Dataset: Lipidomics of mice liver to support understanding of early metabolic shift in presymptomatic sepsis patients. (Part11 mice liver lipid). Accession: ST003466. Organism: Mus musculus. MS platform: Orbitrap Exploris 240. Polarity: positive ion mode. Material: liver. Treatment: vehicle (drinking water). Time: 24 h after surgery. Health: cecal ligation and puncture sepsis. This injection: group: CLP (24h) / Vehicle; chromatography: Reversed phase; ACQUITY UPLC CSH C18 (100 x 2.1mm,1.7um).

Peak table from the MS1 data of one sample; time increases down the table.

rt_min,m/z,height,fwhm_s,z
10.49,768.481,1.0e6,10,-
10.49,203.086,9.6e5,10,-
10.49,613.481,5.8e5,12,-
10.49,759.573,5.6e5,10,-
10.49,359.028,5.5e5,8,-
10.49,1431.002,4.6e5,7,1
10.49,355.070,4.0e5,10,-
10.49,784.583,3.1e5,15,-
10.49,824.473,3.0e5,4,-
10.49,1045.332,2.8e5,5,-
10.49,227.451,2.7e5,12,-
10.49,344.228,2.1e5,14,-
10.50,748.586,8.6e5,9,1
10.50,1043.335,8.1e5,12,-
10.50,999.153,6.1e5,9,-
10.50,768.409,4.2e5,4,-
10.50,523.451,4.2e5,10,1
10.50,1032.315,4.0e5,10,-
10.50,664.495,3.1e5,5,-
10.50,937.462,2.4e5,17,-
10.50,227.447,2.4e5,10,-
10.50,854.515,2.1e5,8,-
10.50,225.043,1.7e5,4,-
10.51,609.528,5.5e5,9,-
10.51,331.248,3.7e5,10,-
10.51,770.513,2.9e5,5,-
10.51,681.445,2.8e5,5,-
10.51,1371.962,2.7e5,6,-
10.51,804.488,2.1e5,9,-
10.51,388.254,1.9e5,7,-
10.52,796.622,9.6e5,10,1
10.52,1342.926,9.5e5,6,1
10.52,963.249,5.5e5,9,1
10.52,1022.218,4.4e5,12,1
10.52,1025.299,3.9e5,14,-
10.52,848.510,3.6e5,12,-
10.52,616.464,2.0e5,9,-
10.53,694.496,7.7e5,10,1
10.53,1019.217,5.8e5,13,-
10.53,875.492,5.3e5,16,-
10.53,222.112,2.1e5,145,-
10.54,936.460,4.4e5,16,-
10.54,1370.957,3.6e5,5,-
10.54,372.244,2.6e5,6,-
10.54,537.535,2.2e5,13,-
10.55,1021.216,7.0e5,12,-
10.55,711.521,6.8e5,11,1
10.55,1020.219,6.6e5,12,-
10.55,748.543,3.0e5,10,-
10.55,1004.444,2.8e5,5,-
10.55,350.254,2.5e5,12,-
10.55,866.462,1.9e5,3,-
10.55,245.100,1.7e5,51,-
10.55,239.149,1.6e5,39,-
10.55,225.132,1.6e5,55,-
10.55,814.526,1.6e5,5,-
10.55,890.465,1.3e5,5,-
10.55,764.533,1.3e5,5,-
10.56,721.506,4.6e5,5,-
10.56,563.443,1.8e5,4,-
10.58,1047.201,2.5e5,9,-
10.58,864.460,2.0e5,5,-
10.58,610.625,1.9e5,9,-
10.58,906.506,1.5e5,3,-
10.59,520.333,1.7e5,7,-
10.59,926.447,1.5e5,5,-
10.59,798.629,1.4e5,6,-
10.60,820.622,6.4e5,15,1
10.60,1039.314,4.6e5,14,-
10.60,228.105,1.8e5,159,-
10.61,816.550,3.0e5,10,1
10.62,540.453,6.0e5,9,1
10.65,540.535,6.4e5,11,1
10.65,562.518,2.1e5,12,-
10.66,984.237,8.7e5,11,1
10.71,790.612,2.5e5,19,-
10.72,807.572,1.3e5,19,-
10.73,1014.261,1.4e5,11,-
10.76,824.615,6.6e5,17,1
10.82,862.632,2.4e5,20,1
10.85,834.220,7.9e5,10,1
10.85,676.589,5.1e5,9,1
10.85,822.637,4.1e5,11,1
10.87,720.590,9.4e5,13,1
10.87,690.603,1.5e5,9,1
10.88,862.253,2.0e5,10,1
10.88,789.522,1.9e5,12,-
10.89,858.596,1.9e5,9,1
10.89,783.509,1.4e5,10,-
10.90,722.595,1.2e5,11,-
10.91,834.599,1.4e6,11,1
10.91,371.241,4.9e5,13,1
10.91,788.518,4.8e5,11,-
10.91,817.645,2.2e5,10,1
10.91,896.569,2.0e5,11,1
10.91,1488.100,1.8e5,8,1
10.91,851.490,1.8e5,10,-
10.91,918.473,1.5e5,13,1
10.91,553.408,1.3e5,8,-
10.92,828.506,4.2e5,11,1
